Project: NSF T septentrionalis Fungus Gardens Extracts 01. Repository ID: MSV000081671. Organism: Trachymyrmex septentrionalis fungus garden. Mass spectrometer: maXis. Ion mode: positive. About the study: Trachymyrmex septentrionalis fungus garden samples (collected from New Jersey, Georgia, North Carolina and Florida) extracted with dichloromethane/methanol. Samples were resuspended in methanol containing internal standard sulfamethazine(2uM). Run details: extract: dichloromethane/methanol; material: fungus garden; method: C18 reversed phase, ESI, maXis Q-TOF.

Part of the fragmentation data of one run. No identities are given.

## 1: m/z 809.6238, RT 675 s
mz:809.6264 ab:999
mz:807.6362 ab:188
mz:805.5895 ab:382
mz:768.5372 ab:153
mz:617.4913 ab:124
mz:615.4285 ab:122
mz:601.5193 ab:196
mz:545.3514 ab:164
mz:531.3967 ab:140
mz:527.3543 ab:119
mz:507.4051 ab:178
mz:443.3491 ab:119
mz:439.3557 ab:120
mz:437.3027 ab:206
mz:423.2789 ab:127
mz:376.3033 ab:132
mz:376.2109 ab:130
mz:363.3104 ab:212

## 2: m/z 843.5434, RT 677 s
mz:841.6757 ab:123
mz:785.6105 ab:97
mz:745.5403 ab:111
mz:719.5375 ab:187
mz:566.2510 ab:573
mz:565.4055 ab:154
mz:565.2463 ab:999
mz:529.2153 ab:121
mz:524.3026 ab:108
mz:521.2510 ab:252
mz:504.2480 ab:203
mz:503.2424 ab:572
mz:430.3673 ab:98
mz:383.2640 ab:132
mz:307.2706 ab:134
mz:277.2127 ab:105
mz:227.0907 ab:105
mz:177.1161 ab:97

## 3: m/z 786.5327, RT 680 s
mz:783.8670 ab:39
mz:717.5762 ab:45
mz:685.4438 ab:44
mz:664.4551 ab:252
mz:664.3679 ab:35
mz:663.4522 ab:447
mz:609.4036 ab:97
mz:608.3889 ab:356
mz:607.3907 ab:912
mz:553.3328 ab:70
mz:552.3339 ab:375
mz:551.3241 ab:999
mz:512.1549 ab:35
mz:496.2714 ab:185
mz:495.2663 ab:467
mz:392.3759 ab:36
mz:383.1426 ab:35
mz:241.1882 ab:36

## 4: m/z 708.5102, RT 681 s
mz:705.8120 ab:46
mz:688.4219 ab:35
mz:686.4347 ab:36
mz:667.4887 ab:37
mz:665.4731 ab:38
mz:664.4580 ab:126
mz:663.4547 ab:314
mz:610.3950 ab:30
mz:609.3926 ab:106
mz:608.3957 ab:354
mz:607.3915 ab:617
mz:553.3434 ab:54
mz:552.3326 ab:227
mz:551.3273 ab:999
mz:497.2697 ab:30
mz:496.2647 ab:110
mz:495.2725 ab:367
mz:439.2175 ab:29

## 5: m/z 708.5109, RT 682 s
mz:687.4387 ab:34
mz:667.4524 ab:32
mz:664.4528 ab:112
mz:663.4508 ab:320
mz:609.3969 ab:85
mz:608.3981 ab:282
mz:607.3880 ab:840
mz:553.3394 ab:57
mz:552.3339 ab:382
mz:551.3268 ab:999
mz:540.4249 ab:28
mz:497.2663 ab:30
mz:496.2725 ab:142
mz:495.2663 ab:660
mz:439.2030 ab:144
mz:426.3271 ab:28
mz:339.0806 ab:28
mz:283.2634 ab:27

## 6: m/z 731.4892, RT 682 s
mz:729.4395 ab:71
mz:720.4060 ab:93
mz:692.9089 ab:107
mz:689.4470 ab:73
mz:688.4445 ab:247
mz:687.5041 ab:125
mz:687.4404 ab:759
mz:686.4391 ab:999
mz:685.4243 ab:109
mz:608.3948 ab:146
mz:607.3922 ab:284
mz:551.3272 ab:194
mz:500.2722 ab:81
mz:496.2592 ab:90
mz:439.2039 ab:131
mz:352.2164 ab:77
mz:296.2629 ab:71
mz:184.0752 ab:75

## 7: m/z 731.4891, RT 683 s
mz:728.4915 ab:220
mz:724.4058 ab:90
mz:704.4479 ab:170
mz:688.4382 ab:447
mz:687.4420 ab:999
mz:686.4401 ab:962
mz:685.4188 ab:135
mz:647.4213 ab:245
mz:607.4605 ab:94
mz:495.2624 ab:130
mz:476.3284 ab:100
mz:421.3350 ab:134
mz:384.3256 ab:101
mz:338.1953 ab:101
mz:333.1999 ab:86
mz:281.2139 ab:82
mz:269.2343 ab:138
mz:222.2614 ab:100

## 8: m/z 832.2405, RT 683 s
mz:429.0933 ab:120
mz:417.0351 ab:100
mz:415.0333 ab:321
mz:359.0262 ab:258
mz:357.0646 ab:259
mz:356.0712 ab:338
mz:355.0695 ab:999
mz:341.0147 ab:158
mz:300.0578 ab:173
mz:299.0615 ab:572
mz:286.0054 ab:91
mz:285.0084 ab:97
mz:281.0522 ab:280
mz:267.0014 ab:94
mz:240.0948 ab:123
mz:239.0994 ab:263
mz:225.0401 ab:117
mz:221.0839 ab:250

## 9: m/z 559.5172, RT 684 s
mz:559.5120 ab:999
mz:557.6025 ab:45
mz:419.4214 ab:75

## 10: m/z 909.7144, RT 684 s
mz:909.7170 ab:356
mz:907.5812 ab:459
mz:906.5812 ab:738
mz:905.5778 ab:477
mz:783.5952 ab:166
mz:782.5965 ab:386
mz:781.5969 ab:999
mz:780.6222 ab:215
mz:631.2507 ab:236
mz:556.2354 ab:213
mz:555.2353 ab:681
mz:431.0883 ab:159
mz:430.0903 ab:144
mz:429.0936 ab:267
mz:359.0301 ab:234
mz:357.0652 ab:135
mz:355.0673 ab:399
mz:299.0635 ab:192

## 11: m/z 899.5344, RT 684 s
mz:899.5395 ab:760
mz:886.5535 ab:207
mz:885.5408 ab:385
mz:675.3148 ab:784
mz:674.3035 ab:128
mz:626.2806 ab:187
mz:625.2620 ab:999
mz:623.2303 ab:141
mz:607.2519 ab:202
mz:593.2693 ab:131
mz:591.2590 ab:161
mz:565.2518 ab:160
mz:547.2307 ab:207
mz:538.2617 ab:211
mz:535.2371 ab:170
mz:339.1033 ab:318
mz:337.0909 ab:205
mz:321.0953 ab:127

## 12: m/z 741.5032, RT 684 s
mz:741.5082 ab:999
mz:739.4825 ab:103
mz:738.7791 ab:70
mz:659.4548 ab:77
mz:607.3710 ab:84
mz:551.3168 ab:104
mz:465.3246 ab:86
mz:439.3162 ab:100
mz:431.2931 ab:67
mz:423.3274 ab:107
mz:409.3817 ab:70
mz:374.2566 ab:101
mz:344.1890 ab:101
mz:332.2619 ab:67
mz:297.1725 ab:73
mz:231.2061 ab:72
mz:223.1020 ab:122
mz:203.1822 ab:119

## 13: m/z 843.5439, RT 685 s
mz:841.5899 ab:139
mz:840.7990 ab:170
mz:840.6365 ab:156
mz:683.5063 ab:180
mz:634.7416 ab:159
mz:585.4482 ab:131
mz:566.2535 ab:359
mz:565.2426 ab:999
mz:564.2463 ab:150
mz:507.4254 ab:105
mz:504.2477 ab:310
mz:503.2458 ab:469
mz:493.0730 ab:108
mz:490.3285 ab:112
mz:473.3189 ab:105
mz:470.2079 ab:110
mz:356.3109 ab:124
mz:219.2189 ab:104

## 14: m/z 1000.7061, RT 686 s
mz:1000.7103 ab:999
mz:998.7836 ab:134
mz:998.6883 ab:484
mz:939.5367 ab:116
mz:935.7552 ab:115
mz:848.6989 ab:140
mz:688.3474 ab:175
mz:653.7139 ab:127
mz:556.4006 ab:117
mz:439.1519 ab:146
mz:422.1516 ab:108
mz:419.0008 ab:108
mz:347.1651 ab:111
mz:341.1630 ab:113
mz:337.1004 ab:193
mz:321.1008 ab:225
mz:315.1233 ab:138
mz:201.1292 ab:129

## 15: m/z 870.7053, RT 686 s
mz:868.6814 ab:171
mz:832.6318 ab:178
mz:597.2577 ab:360
mz:594.2754 ab:479
mz:593.2747 ab:999
mz:592.2783 ab:343
mz:369.1523 ab:183
mz:313.0821 ab:209
mz:296.0785 ab:388
mz:295.0794 ab:529
mz:277.0672 ab:177
mz:267.0878 ab:253
mz:251.0879 ab:177
mz:249.0253 ab:158
mz:233.0822 ab:203
mz:223.0954 ab:197
mz:221.0865 ab:293
mz:210.1469 ab:177

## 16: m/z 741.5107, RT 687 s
mz:741.5071 ab:999
mz:739.6551 ab:46
mz:739.5468 ab:29
mz:738.6889 ab:42
mz:724.6432 ab:36
mz:705.5567 ab:42
mz:607.3830 ab:45
mz:549.3171 ab:39
mz:544.4276 ab:30
mz:495.3673 ab:23
mz:478.4426 ab:40
mz:464.2774 ab:35
mz:433.1544 ab:33
mz:423.3650 ab:23
mz:332.2028 ab:53
mz:321.7156 ab:44
mz:259.9748 ab:20
mz:190.1598 ab:52

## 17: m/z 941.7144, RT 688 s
mz:941.7196 ab:347
mz:939.7726 ab:999
mz:938.7496 ab:910
mz:937.7388 ab:887
mz:919.7201 ab:256
mz:883.7667 ab:170
mz:882.7648 ab:199
mz:881.7595 ab:429
mz:836.6519 ab:208
mz:809.6161 ab:497
mz:808.6389 ab:365
mz:807.6364 ab:281
mz:667.2738 ab:170
mz:587.2613 ab:163
mz:486.3621 ab:156
mz:485.3563 ab:166
mz:355.0900 ab:160
mz:321.0922 ab:230

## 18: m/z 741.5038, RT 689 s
mz:741.5072 ab:999
mz:737.6230 ab:20
mz:737.4363 ab:22
mz:724.6263 ab:9
mz:567.4918 ab:9
mz:461.3217 ab:22
mz:421.2560 ab:12
mz:409.3520 ab:15
mz:336.3042 ab:11
mz:333.2043 ab:32
mz:322.1559 ab:23
mz:295.1611 ab:23
mz:279.1523 ab:12
mz:276.1627 ab:34
mz:265.2564 ab:12
mz:263.2328 ab:26
mz:259.2474 ab:22
mz:229.0352 ab:25

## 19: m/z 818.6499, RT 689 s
mz:818.6478 ab:999
mz:815.5557 ab:64
mz:814.5718 ab:61
mz:707.5386 ab:99
mz:706.5228 ab:134
mz:706.4498 ab:89
mz:662.5222 ab:148
mz:594.4131 ab:104
mz:535.9696 ab:68
mz:466.3653 ab:69
mz:458.2979 ab:65
mz:353.2045 ab:73
mz:349.2504 ab:61
mz:315.2277 ab:65
mz:280.1805 ab:71
mz:262.1385 ab:110
mz:211.1335 ab:87
mz:191.0977 ab:58

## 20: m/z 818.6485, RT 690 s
mz:818.6534 ab:999
mz:816.8837 ab:64
mz:816.5938 ab:55
mz:815.0784 ab:50
mz:706.5201 ab:194
mz:663.5411 ab:117
mz:662.5291 ab:238
mz:660.5320 ab:63
mz:655.3381 ab:45
mz:551.4438 ab:82
mz:534.3458 ab:51
mz:504.3926 ab:85
mz:436.2698 ab:48
mz:429.3539 ab:45
mz:278.1333 ab:47
mz:249.0788 ab:47
mz:217.1929 ab:45
mz:217.1234 ab:50

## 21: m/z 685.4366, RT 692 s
mz:685.4291 ab:999
mz:683.5152 ab:121
mz:683.4547 ab:130
mz:667.6670 ab:114
mz:621.4153 ab:123
mz:553.4210 ab:117
mz:531.3260 ab:117
mz:496.3112 ab:148
mz:427.2491 ab:128
mz:409.2972 ab:124
mz:319.2025 ab:117
mz:301.2955 ab:180
mz:300.2872 ab:229
mz:283.2733 ab:141
mz:282.2776 ab:615
mz:277.1855 ab:141
mz:264.2706 ab:260
mz:252.2691 ab:151

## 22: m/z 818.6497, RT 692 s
mz:818.6467 ab:999
mz:815.5647 ab:69
mz:815.0560 ab:33
mz:708.5328 ab:46
mz:707.5457 ab:92
mz:706.5188 ab:149
mz:705.4509 ab:64
mz:664.5444 ab:34
mz:663.5302 ab:38
mz:662.5389 ab:137
mz:661.5151 ab:35
mz:660.5204 ab:42
mz:550.4127 ab:63
mz:514.3974 ab:31
mz:512.4761 ab:34
mz:504.3955 ab:34
mz:464.2665 ab:58
mz:334.1225 ab:39

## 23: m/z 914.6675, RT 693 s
mz:914.6679 ab:999
mz:912.7289 ab:270
mz:912.6614 ab:225
mz:911.7343 ab:166
mz:911.6761 ab:98
mz:901.5510 ab:99
mz:637.2726 ab:70
mz:636.2902 ab:99
mz:635.2821 ab:150
mz:622.2751 ab:93
mz:591.2543 ab:135
mz:578.2773 ab:132
mz:531.2415 ab:80
mz:518.2280 ab:74
mz:477.2676 ab:71
mz:312.1158 ab:99
mz:311.1109 ab:201
mz:309.1035 ab:112

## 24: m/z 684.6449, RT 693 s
mz:666.6362 ab:304
mz:649.6214 ab:120
mz:648.6271 ab:150
mz:615.4985 ab:80
mz:426.3948 ab:80
mz:384.3784 ab:247
mz:380.2704 ab:79
mz:319.3087 ab:146
mz:313.1980 ab:95
mz:301.2874 ab:90
mz:300.2900 ab:999
mz:283.2827 ab:100
mz:282.2779 ab:386
mz:277.1582 ab:100
mz:265.2711 ab:217
mz:264.2653 ab:300
mz:252.2715 ab:77
mz:203.1273 ab:124

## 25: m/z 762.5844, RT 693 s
mz:762.5931 ab:999
mz:760.6015 ab:105
mz:759.7759 ab:71
mz:718.6075 ab:64
mz:715.4550 ab:62
mz:707.6292 ab:74
mz:706.6487 ab:133
mz:656.9550 ab:71
mz:651.4644 ab:69
mz:650.4652 ab:199
mz:633.2911 ab:69
mz:607.4687 ab:112
mz:606.4712 ab:182
mz:539.3817 ab:79
mz:494.3431 ab:117
mz:436.3631 ab:64
mz:421.2688 ab:56
mz:331.1861 ab:60

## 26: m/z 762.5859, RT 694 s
mz:762.5861 ab:999
mz:760.5955 ab:67
mz:707.6353 ab:115
mz:706.6327 ab:247
mz:651.4645 ab:113
mz:650.4626 ab:170
mz:607.4765 ab:129
mz:606.4642 ab:200
mz:604.4679 ab:66
mz:495.3425 ab:61
mz:494.3495 ab:260
mz:492.3401 ab:67
mz:420.3109 ab:69
mz:382.2262 ab:102
mz:364.1823 ab:67
mz:359.0260 ab:86
mz:333.2035 ab:63
mz:301.0919 ab:63

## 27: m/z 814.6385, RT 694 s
mz:812.6339 ab:500
mz:797.6556 ab:274
mz:706.5234 ab:637
mz:662.5245 ab:999
mz:531.4031 ab:512
mz:370.1571 ab:439
mz:369.1494 ab:362
mz:341.1774 ab:338
mz:313.1665 ab:408
mz:313.0932 ab:798
mz:311.0775 ab:560
mz:296.0927 ab:271
mz:295.0863 ab:619
mz:293.0672 ab:579
mz:285.0904 ab:292
mz:277.0751 ab:347
mz:267.0841 ab:835
mz:221.0797 ab:301

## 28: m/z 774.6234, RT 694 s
mz:772.5980 ab:96
mz:772.0060 ab:125
mz:761.5523 ab:92
mz:728.6125 ab:138
mz:708.6417 ab:127
mz:707.6406 ab:461
mz:706.6283 ab:999
mz:680.4845 ab:96
mz:664.3925 ab:127
mz:660.5179 ab:124
mz:615.3535 ab:116
mz:516.3910 ab:121
mz:399.3263 ab:132
mz:392.2800 ab:100
mz:381.3093 ab:110
mz:333.1994 ab:93
mz:305.2729 ab:117
mz:264.2352 ab:103

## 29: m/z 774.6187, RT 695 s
mz:772.5819 ab:237
mz:756.6524 ab:91
mz:738.6340 ab:116
mz:708.9354 ab:96
mz:707.6324 ab:999
mz:706.7068 ab:121
mz:706.6295 ab:961
mz:703.5496 ab:112
mz:621.0562 ab:143
mz:500.3081 ab:91
mz:492.3700 ab:104
mz:479.3709 ab:93
mz:365.1925 ab:89
mz:359.0295 ab:100
mz:265.2511 ab:93
mz:219.1061 ab:122
mz:204.0478 ab:106
mz:194.1216 ab:105

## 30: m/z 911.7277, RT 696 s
mz:911.7248 ab:999
mz:909.7136 ab:755
mz:909.5612 ab:180
mz:907.5755 ab:188
mz:782.6001 ab:277
mz:781.5989 ab:404
mz:635.2844 ab:590
mz:634.2808 ab:179
mz:632.2454 ab:197
mz:631.2521 ab:241
mz:575.2697 ab:140
mz:555.2324 ab:155
mz:539.2431 ab:165
mz:408.1624 ab:196
mz:390.1484 ab:145
mz:356.0632 ab:179
mz:326.1419 ab:153
mz:311.1131 ab:298

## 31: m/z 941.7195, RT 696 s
mz:941.7199 ab:999
mz:939.7486 ab:626
mz:938.7457 ab:973
mz:937.7446 ab:341
mz:882.7584 ab:220
mz:881.7587 ab:330
mz:815.5944 ab:164
mz:810.6077 ab:125
mz:809.6217 ab:131
mz:766.6048 ab:199
mz:765.6134 ab:157
mz:662.2594 ab:167
mz:644.2557 ab:150
mz:613.4958 ab:128
mz:557.2092 ab:151
mz:529.3488 ab:193
mz:401.2496 ab:137
mz:367.1056 ab:170

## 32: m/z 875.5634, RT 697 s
mz:875.5639 ab:375
mz:873.6533 ab:101
mz:873.5580 ab:999
mz:872.6254 ab:70
mz:872.5722 ab:125
mz:871.5633 ab:309
mz:831.5700 ab:57
mz:599.2396 ab:56
mz:598.2723 ab:52
mz:597.2797 ab:141
mz:596.2739 ab:130
mz:593.2714 ab:170
mz:592.2610 ab:152
mz:565.2397 ab:62
mz:554.2762 ab:66
mz:553.2820 ab:52
mz:552.2787 ab:54
mz:504.2479 ab:53

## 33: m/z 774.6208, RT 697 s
mz:774.6222 ab:191
mz:772.6130 ab:176
mz:772.5790 ab:190
mz:719.8374 ab:120
mz:708.6338 ab:434
mz:707.6341 ab:603
mz:706.6324 ab:999
mz:703.5790 ab:99
mz:685.5195 ab:114
mz:646.5928 ab:126
mz:602.5578 ab:180
mz:561.4859 ab:103
mz:490.3027 ab:141
mz:396.3694 ab:151
mz:356.0715 ab:160
mz:283.0268 ab:120
mz:271.2143 ab:100
mz:251.1235 ab:100

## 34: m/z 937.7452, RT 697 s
mz:937.7444 ab:721
mz:935.7337 ab:657
mz:935.5754 ab:533
mz:882.7661 ab:113
mz:881.7621 ab:152
mz:860.5675 ab:109
mz:809.6198 ab:150
mz:808.6067 ab:421
mz:807.6077 ab:999
mz:796.6160 ab:109
mz:693.2875 ab:203
mz:641.2998 ab:97
mz:639.4924 ab:97
mz:623.5080 ab:110
mz:581.2690 ab:95
mz:575.4023 ab:97
mz:552.2739 ab:126
mz:503.2390 ab:198

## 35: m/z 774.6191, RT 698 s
mz:774.6119 ab:176
mz:772.6082 ab:129
mz:771.5940 ab:322
mz:722.4832 ab:94
mz:708.6497 ab:140
mz:707.6245 ab:316
mz:706.6337 ab:999
mz:683.4244 ab:114
mz:667.6375 ab:94
mz:600.5341 ab:90
mz:536.9605 ab:92
mz:530.2964 ab:92
mz:495.3901 ab:94
mz:479.3619 ab:104
mz:365.1998 ab:107
mz:304.0612 ab:102
mz:224.0664 ab:97
mz:223.0682 ab:157

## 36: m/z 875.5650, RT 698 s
mz:875.5615 ab:366
mz:873.6299 ab:99
mz:873.5529 ab:999
mz:872.6403 ab:44
mz:872.5737 ab:180
mz:871.5590 ab:308
mz:859.5298 ab:38
mz:813.5284 ab:65
mz:598.2679 ab:40
mz:597.2645 ab:154
mz:594.2673 ab:64
mz:593.2610 ab:102
mz:592.2545 ab:99
mz:565.2420 ab:46
mz:553.2873 ab:81
mz:533.2511 ab:69
mz:345.2754 ab:38
mz:335.1316 ab:46

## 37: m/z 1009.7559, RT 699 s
mz:1006.6929 ab:106
mz:1005.6504 ab:109
mz:973.6264 ab:93
mz:954.7321 ab:63
mz:907.5389 ab:60
mz:669.2142 ab:66
mz:666.5182 ab:60
mz:610.2853 ab:75
mz:444.2048 ab:64
mz:407.1902 ab:226
mz:406.1848 ab:999
mz:389.1797 ab:135
mz:388.1753 ab:98
mz:386.1439 ab:58
mz:379.2121 ab:116
mz:360.1818 ab:141
mz:342.1723 ab:71
mz:297.3124 ab:58

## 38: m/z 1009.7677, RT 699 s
mz:1007.8073 ab:89
mz:1007.7122 ab:87
mz:1005.7446 ab:117
mz:881.7609 ab:98
mz:656.4901 ab:100
mz:629.5096 ab:86
mz:578.2426 ab:96
mz:536.3204 ab:175
mz:511.2205 ab:99
mz:424.2022 ab:136
mz:407.1844 ab:311
mz:406.3768 ab:117
mz:406.1874 ab:999
mz:405.1751 ab:169
mz:388.1824 ab:88
mz:378.1857 ab:193
mz:371.1820 ab:120
mz:342.1648 ab:163

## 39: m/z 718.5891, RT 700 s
mz:718.5923 ab:999
mz:716.5665 ab:82
mz:715.5643 ab:88
mz:700.5501 ab:68
mz:695.6810 ab:80
mz:674.7516 ab:62
mz:674.5002 ab:86
mz:633.2246 ab:90
mz:615.5220 ab:110
mz:563.4369 ab:64
mz:478.1100 ab:72
mz:423.3448 ab:90
mz:378.1435 ab:125
mz:320.1797 ab:84
mz:311.2732 ab:84
mz:311.2159 ab:86
mz:263.1674 ab:88
mz:210.1289 ab:149

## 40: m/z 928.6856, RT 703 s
mz:928.6806 ab:999
mz:926.6744 ab:133
mz:926.5378 ab:156
mz:925.6961 ab:55
mz:925.5293 ab:171
mz:800.5581 ab:101
mz:653.2864 ab:167
mz:652.2875 ab:111
mz:651.2764 ab:179
mz:646.2285 ab:86
mz:615.5001 ab:118
mz:601.5120 ab:94
mz:599.4902 ab:61
mz:592.2596 ab:67
mz:591.2610 ab:115
mz:516.2375 ab:76
mz:380.1695 ab:64
mz:206.1581 ab:68

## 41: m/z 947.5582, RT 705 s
mz:945.7172 ab:357
mz:945.6464 ab:286
mz:944.7459 ab:295
mz:929.5471 ab:274
mz:681.2861 ab:276
mz:670.2669 ab:318
mz:669.2523 ab:792
mz:652.2824 ab:261
mz:652.2396 ab:265
mz:651.2457 ab:999
mz:638.2212 ab:654
mz:637.2214 ab:433
mz:619.2217 ab:343
mz:609.2325 ab:316
mz:582.2527 ab:531
mz:581.2421 ab:242
mz:565.2671 ab:422
mz:505.2499 ab:247

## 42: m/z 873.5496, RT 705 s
mz:873.5515 ab:999
mz:871.6036 ab:29
mz:871.5568 ab:34
mz:870.5773 ab:29
mz:869.5613 ab:39
mz:858.5787 ab:17
mz:832.5923 ab:27
mz:813.5262 ab:35
mz:598.2753 ab:22
mz:597.2640 ab:44
mz:596.2656 ab:41
mz:594.2763 ab:43
mz:593.2725 ab:80
mz:592.2638 ab:60
mz:591.2598 ab:54
mz:575.2740 ab:22
mz:554.2839 ab:18
mz:553.2731 ab:21

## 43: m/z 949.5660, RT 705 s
mz:949.5698 ab:505
mz:947.5650 ab:317
mz:931.5699 ab:270
mz:881.7426 ab:221
mz:844.5398 ab:224
mz:669.2493 ab:561
mz:652.3020 ab:238
mz:652.2499 ab:312
mz:651.2668 ab:498
mz:638.2301 ab:549
mz:637.2269 ab:703
mz:619.2277 ab:305
mz:583.2498 ab:244
mz:582.2349 ab:999
mz:581.2460 ab:356
mz:566.2811 ab:365
mz:565.2872 ab:531
mz:564.2621 ab:305

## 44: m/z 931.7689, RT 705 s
mz:929.6875 ab:913
mz:929.5862 ab:118
mz:928.6846 ab:999
mz:816.5497 ab:94
mz:807.6101 ab:932
mz:805.6271 ab:101
mz:653.2922 ab:96
mz:651.2803 ab:310
mz:650.2731 ab:112
mz:635.2725 ab:105
mz:617.5132 ab:210
mz:600.5084 ab:124
mz:599.5016 ab:122
mz:597.4840 ab:106
mz:592.2642 ab:131
mz:591.2525 ab:140
mz:339.2891 ab:134
mz:265.1401 ab:115

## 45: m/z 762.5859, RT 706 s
mz:762.5848 ab:999
mz:759.6258 ab:26
mz:661.5181 ab:22
mz:652.4719 ab:34
mz:651.4648 ab:164
mz:650.4633 ab:219
mz:607.4921 ab:26
mz:606.5287 ab:23
mz:606.4842 ab:41
mz:604.4512 ab:50
mz:558.3728 ab:35
mz:550.4020 ab:26
mz:538.3353 ab:67
mz:521.3359 ab:22
mz:502.3118 ab:24
mz:494.3585 ab:23
mz:418.2638 ab:44
mz:334.2027 ab:26

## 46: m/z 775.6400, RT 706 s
mz:775.6393 ab:999
mz:773.7233 ab:76
mz:773.6239 ab:220
mz:772.6109 ab:101
mz:706.6318 ab:165
mz:705.6401 ab:94
mz:680.5269 ab:76
mz:577.4673 ab:74
mz:431.0830 ab:79
mz:415.0502 ab:142
mz:369.3413 ab:76
mz:350.2475 ab:75
mz:336.2812 ab:95
mz:313.2736 ab:65
mz:288.0696 ab:100
mz:285.0075 ab:66
mz:225.0413 ab:104
mz:223.0664 ab:75

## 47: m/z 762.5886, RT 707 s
mz:762.5889 ab:999
mz:760.6503 ab:25
mz:760.5990 ab:43
mz:652.4630 ab:25
mz:651.4648 ab:108
mz:650.4567 ab:263
mz:606.4711 ab:50
mz:551.4111 ab:27
mz:538.3382 ab:66
mz:530.3837 ab:35
mz:494.3508 ab:72
mz:492.3382 ab:43
mz:408.1972 ab:33
mz:390.1953 ab:54
mz:362.2074 ab:28
mz:362.1901 ab:26
mz:244.0987 ab:27
mz:240.1588 ab:26

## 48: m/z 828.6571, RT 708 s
mz:801.5609 ab:149
mz:783.5988 ab:133
mz:763.5941 ab:114
mz:579.3717 ab:155
mz:549.2688 ab:142
mz:549.2385 ab:197
mz:547.2292 ab:120
mz:391.2805 ab:175
mz:325.0972 ab:161
mz:316.1852 ab:164
mz:286.0940 ab:291
mz:285.0915 ab:697
mz:283.0820 ab:169
mz:267.0865 ab:999
mz:265.0699 ab:146
mz:239.0943 ab:165
mz:237.0694 ab:190
mz:175.0784 ab:118

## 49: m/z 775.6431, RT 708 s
mz:775.6352 ab:999
mz:773.6475 ab:199
mz:772.6064 ab:105
mz:759.5653 ab:67
mz:719.5671 ab:82
mz:589.4263 ab:83
mz:508.3200 ab:67
mz:491.3671 ab:158
mz:481.2634 ab:75
mz:452.4130 ab:78
mz:447.2699 ab:95
mz:410.2537 ab:95
mz:389.3339 ab:74
mz:360.1524 ab:66
mz:355.0701 ab:66
mz:299.0551 ab:79
mz:281.0568 ab:66
mz:280.2209 ab:71

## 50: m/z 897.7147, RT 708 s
mz:897.7021 ab:546
mz:885.5639 ab:496
mz:881.5582 ab:303
mz:880.7109 ab:332
mz:767.6068 ab:308
mz:674.4564 ab:266
mz:669.5045 ab:253
mz:655.4967 ab:264
mz:642.4897 ab:261
mz:622.2697 ab:353
mz:607.2842 ab:540
mz:606.2905 ab:999
mz:593.2746 ab:306
mz:578.2823 ab:271
mz:576.2625 ab:285
mz:520.2495 ab:617
mz:519.2271 ab:300
mz:297.3031 ab:269

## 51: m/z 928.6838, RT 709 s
mz:928.6847 ab:999
mz:926.6740 ab:144
mz:926.5513 ab:164
mz:925.5399 ab:130
mz:908.5408 ab:63
mz:907.5244 ab:83
mz:868.6584 ab:67
mz:629.2717 ab:49
mz:628.2634 ab:166
mz:627.2518 ab:58
mz:599.4956 ab:77
mz:597.2441 ab:49
mz:542.2264 ab:86
mz:527.2016 ab:46
mz:380.1733 ab:91
mz:363.1597 ab:66
mz:362.1600 ab:66
mz:295.0800 ab:53

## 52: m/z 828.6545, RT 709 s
mz:827.1227 ab:88
mz:826.6070 ab:219
mz:825.6302 ab:88
mz:825.0247 ab:96
mz:580.3732 ab:88
mz:577.5077 ab:93
mz:483.4141 ab:93
mz:453.2186 ab:86
mz:359.2143 ab:83
mz:307.0808 ab:91
mz:285.0959 ab:765
mz:275.1114 ab:93
mz:268.0825 ab:293
mz:267.0870 ab:999
mz:257.0997 ab:88
mz:235.0891 ab:115
mz:223.0920 ab:93
mz:207.0987 ab:87

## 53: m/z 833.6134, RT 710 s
mz:833.6138 ab:999
mz:831.6706 ab:90
mz:831.6066 ab:327
mz:830.5667 ab:66
mz:784.5602 ab:50
mz:774.5909 ab:57
mz:721.4913 ab:98
mz:609.3878 ab:55
mz:481.2958 ab:71
mz:355.0691 ab:78
mz:287.0999 ab:47
mz:286.1004 ab:68
mz:285.0984 ab:278
mz:269.0885 ab:78
mz:268.0898 ab:98
mz:267.0861 ab:149
mz:250.0886 ab:58
mz:240.1086 ab:57

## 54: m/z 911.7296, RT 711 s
mz:911.7262 ab:999
mz:909.7197 ab:387
mz:909.5466 ab:440
mz:908.5377 ab:197
mz:894.7233 ab:139
mz:893.7249 ab:251
mz:823.6507 ab:178
mz:782.5975 ab:286
mz:781.5967 ab:503
mz:779.5803 ab:191
mz:656.5034 ab:127
mz:655.4965 ab:127
mz:635.2836 ab:208
mz:631.2435 ab:173
mz:589.4486 ab:125
mz:579.2773 ab:165
mz:539.2496 ab:150
mz:461.3579 ab:188

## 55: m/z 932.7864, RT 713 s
mz:930.6869 ab:326
mz:929.6822 ab:789
mz:928.7618 ab:104
mz:928.6870 ab:495
mz:809.6077 ab:73
mz:808.6185 ab:391
mz:807.6099 ab:999
mz:682.5157 ab:75
mz:631.5008 ab:64
mz:617.5150 ab:63
mz:615.4941 ab:105
mz:602.5338 ab:121
mz:601.5172 ab:281
mz:600.5021 ab:84
mz:599.4987 ab:79
mz:380.1678 ab:69
mz:323.1089 ab:100
mz:261.2182 ab:73

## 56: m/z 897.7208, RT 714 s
mz:897.7092 ab:313
mz:880.6925 ab:169
mz:879.7001 ab:171
mz:809.6364 ab:124
mz:768.5689 ab:135
mz:767.5710 ab:100
mz:757.5950 ab:133
mz:732.6168 ab:102
mz:711.5756 ab:100
mz:661.2991 ab:999
mz:660.2931 ab:162
mz:575.2662 ab:347
mz:539.4463 ab:128
mz:520.2468 ab:115
mz:515.2446 ab:193
mz:487.3817 ab:107
mz:475.3765 ab:102
mz:367.0972 ab:97

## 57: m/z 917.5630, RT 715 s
mz:917.5608 ab:999
mz:915.7413 ab:117
mz:915.5499 ab:69
mz:914.7370 ab:82
mz:913.7518 ab:118
mz:831.5738 ab:73
mz:830.5684 ab:107
mz:678.3083 ab:79
mz:640.2929 ab:131
mz:639.2805 ab:641
mz:607.2615 ab:139
mz:565.2328 ab:76
mz:553.2726 ab:72
mz:552.2651 ab:353
mz:551.2629 ab:661
mz:537.2561 ab:126
mz:504.2373 ab:134
mz:503.2448 ab:414

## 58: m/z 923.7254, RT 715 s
mz:922.0111 ab:999
mz:921.5682 ab:63
mz:920.7338 ab:42
mz:920.5748 ab:48
mz:920.5424 ab:46
mz:919.5656 ab:65
mz:908.5379 ab:43
mz:907.5377 ab:78
mz:901.5479 ab:44
mz:684.2803 ab:77
mz:683.2805 ab:277
mz:682.2760 ab:54
mz:597.2405 ab:64
mz:504.2419 ab:64
mz:380.1714 ab:163
mz:378.1664 ab:48
mz:362.1567 ab:243
mz:360.1415 ab:48

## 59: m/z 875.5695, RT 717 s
mz:873.7906 ab:151
mz:873.6790 ab:151
mz:873.5632 ab:999
mz:872.6024 ab:613
mz:871.6730 ab:168
mz:859.6972 ab:187
mz:831.5648 ab:718
mz:718.5544 ab:174
mz:598.2693 ab:716
mz:597.2742 ab:277
mz:593.2864 ab:222
mz:592.2726 ab:243
mz:553.2778 ab:642
mz:534.2640 ab:237
mz:494.3202 ab:164
mz:447.3534 ab:193
mz:381.3188 ab:155
mz:319.2183 ab:191

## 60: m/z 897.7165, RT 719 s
mz:897.7197 ab:157
mz:884.5448 ab:448
mz:883.5392 ab:999
mz:879.7367 ab:96
mz:879.6987 ab:116
mz:852.5062 ab:124
mz:851.5080 ab:230
mz:823.5205 ab:216
mz:811.6177 ab:102
mz:810.6349 ab:122
mz:809.6292 ab:365
mz:757.6022 ab:144
mz:602.5386 ab:95
mz:599.5074 ab:99
mz:591.2563 ab:234
mz:585.4805 ab:96
mz:519.2417 ab:98
mz:454.2507 ab:94

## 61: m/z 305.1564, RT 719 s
mz:305.1540 ab:999
mz:303.1411 ab:80
mz:287.1201 ab:57
mz:278.2383 ab:41
mz:268.3000 ab:110
mz:237.1325 ab:198

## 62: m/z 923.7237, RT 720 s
mz:923.7220 ab:113
mz:922.0067 ab:999
mz:921.6025 ab:27
mz:920.7246 ab:30
mz:920.5589 ab:31
mz:919.7208 ab:61
mz:919.5497 ab:59
mz:908.5290 ab:37
mz:679.3101 ab:28
mz:553.2699 ab:47
mz:552.2656 ab:64
mz:504.2508 ab:31
mz:503.2410 ab:37
mz:486.3541 ab:30
mz:380.1713 ab:48
mz:362.1599 ab:86
mz:323.1112 ab:31
mz:313.0954 ab:27

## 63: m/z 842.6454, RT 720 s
mz:842.6451 ab:999
mz:840.7109 ab:33
mz:840.6356 ab:288
mz:840.5433 ab:34
mz:838.7875 ab:27
mz:838.6628 ab:27
mz:785.6125 ab:29
mz:774.6351 ab:22
mz:771.6038 ab:28
mz:685.5456 ab:22
mz:542.3411 ab:24
mz:486.2369 ab:32
mz:349.2029 ab:24
mz:337.1439 ab:50
mz:316.1459 ab:24
mz:305.2053 ab:22
mz:279.0786 ab:23
mz:217.0972 ab:24

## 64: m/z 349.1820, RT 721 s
mz:349.1819 ab:999
mz:240.1511 ab:117
mz:233.1173 ab:110
mz:189.0869 ab:117

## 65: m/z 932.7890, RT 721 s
mz:930.7114 ab:450
mz:929.6770 ab:615
mz:928.7236 ab:428
mz:928.6693 ab:519
mz:919.7486 ab:346
mz:859.5640 ab:430
mz:846.5695 ab:418
mz:831.5750 ab:360
mz:807.6151 ab:944
mz:657.2986 ab:360
mz:652.2859 ab:314
mz:651.2684 ab:437
mz:617.5138 ab:452
mz:615.4897 ab:401
mz:602.5161 ab:490
mz:601.5266 ab:999
mz:599.5035 ab:412
mz:503.3689 ab:354

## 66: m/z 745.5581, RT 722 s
mz:745.5563 ab:999
mz:743.9879 ab:14
mz:743.5933 ab:13
mz:743.5287 ab:20
mz:742.6013 ab:14
mz:635.4523 ab:16
mz:634.4407 ab:40
mz:633.4317 ab:142
mz:603.5252 ab:15
mz:523.3280 ab:14
mz:522.3171 ab:21
mz:521.3674 ab:18
mz:521.3005 ab:17
mz:491.3707 ab:19
mz:240.0595 ab:36
mz:239.0531 ab:23
mz:221.0475 ab:13
mz:203.1426 ab:15

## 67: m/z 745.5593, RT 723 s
mz:745.5613 ab:999
mz:743.5554 ab:27
mz:720.4756 ab:14
mz:636.4426 ab:21
mz:635.4762 ab:14
mz:635.4351 ab:27
mz:634.4406 ab:39
mz:633.4363 ab:184
mz:589.4444 ab:13
mz:521.3010 ab:45
mz:477.3101 ab:17
mz:409.2179 ab:13
mz:335.1821 ab:13
mz:242.0783 ab:15
mz:241.0745 ab:20
mz:239.0541 ab:33
mz:231.0931 ab:15
mz:206.1992 ab:17

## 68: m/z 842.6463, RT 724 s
mz:842.6458 ab:999
mz:840.6335 ab:88
mz:839.6096 ab:16
mz:839.4921 ab:21
mz:784.6034 ab:26
mz:775.5916 ab:15
mz:730.5069 ab:18
mz:645.4765 ab:14
mz:601.4866 ab:15
mz:505.2893 ab:17
mz:386.2350 ab:15
mz:338.1560 ab:17
mz:332.2332 ab:14
mz:331.1913 ab:22
mz:290.1360 ab:19
mz:270.1674 ab:16
mz:229.1954 ab:14
mz:217.1024 ab:15

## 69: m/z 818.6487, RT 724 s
mz:818.6483 ab:999
mz:750.6603 ab:30
mz:707.5648 ab:45
mz:707.5204 ab:115
mz:706.5233 ab:280
mz:662.5326 ab:52
mz:594.4038 ab:73
mz:576.3858 ab:43
mz:548.3867 ab:32
mz:531.3826 ab:31
mz:530.3875 ab:41
mz:464.2822 ab:42
mz:430.1765 ab:41
mz:418.2560 ab:27
mz:392.2670 ab:30
mz:336.1487 ab:29
mz:324.1391 ab:28
mz:262.1396 ab:30

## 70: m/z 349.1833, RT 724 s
mz:349.1830 ab:999
mz:347.1865 ab:104
mz:187.1142 ab:46

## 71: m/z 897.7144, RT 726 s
mz:897.7123 ab:999
mz:894.5684 ab:367
mz:893.7322 ab:311
mz:883.5316 ab:313
mz:880.7171 ab:493
mz:879.7538 ab:265
mz:841.6262 ab:282
mz:811.6257 ab:313
mz:810.6287 ab:627
mz:809.6273 ab:896
mz:768.5863 ab:316
mz:635.4611 ab:383
mz:623.2457 ab:591
mz:615.4910 ab:596
mz:599.5067 ab:270
mz:591.6084 ab:272
mz:563.4795 ab:341
mz:283.0203 ab:259

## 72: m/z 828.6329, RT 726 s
mz:828.6316 ab:999
mz:825.9778 ab:66
mz:825.6507 ab:37
mz:824.6533 ab:50
mz:716.4911 ab:64
mz:575.5203 ab:34
mz:575.4207 ab:45
mz:541.4338 ab:41
mz:480.3239 ab:33
mz:405.2920 ab:32
mz:393.2821 ab:54
mz:392.2859 ab:52
mz:391.2792 ab:218
mz:389.1945 ab:33
mz:378.2667 ab:48
mz:354.2192 ab:40
mz:349.2404 ab:36
mz:319.2625 ab:57

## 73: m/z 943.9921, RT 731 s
mz:943.9890 ab:999
mz:922.2278 ab:105
mz:878.9959 ab:101
mz:682.6432 ab:238
mz:665.6089 ab:115
mz:617.5482 ab:124
mz:608.8577 ab:115
mz:592.5978 ab:108
mz:581.4200 ab:148
mz:545.0151 ab:91
mz:520.6411 ab:95
mz:462.9247 ab:112
mz:406.8370 ab:108
mz:403.9067 ab:95
mz:337.2699 ab:151
mz:319.3464 ab:98
mz:243.0272 ab:137
mz:221.0352 ab:175

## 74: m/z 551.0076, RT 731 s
mz:549.4900 ab:625
mz:545.9580 ab:981
mz:525.8821 ab:764
mz:523.9428 ab:999
mz:508.8762 ab:730
mz:481.9783 ab:695
mz:462.9818 ab:860
mz:459.2054 ab:599
mz:443.2727 ab:764
mz:433.4741 ab:712
mz:432.4703 ab:617
mz:422.4998 ab:634
mz:402.2115 ab:652
mz:398.9616 ab:817
mz:370.2279 ab:660
mz:347.7715 ab:747
mz:315.0074 ab:599
mz:195.0666 ab:834
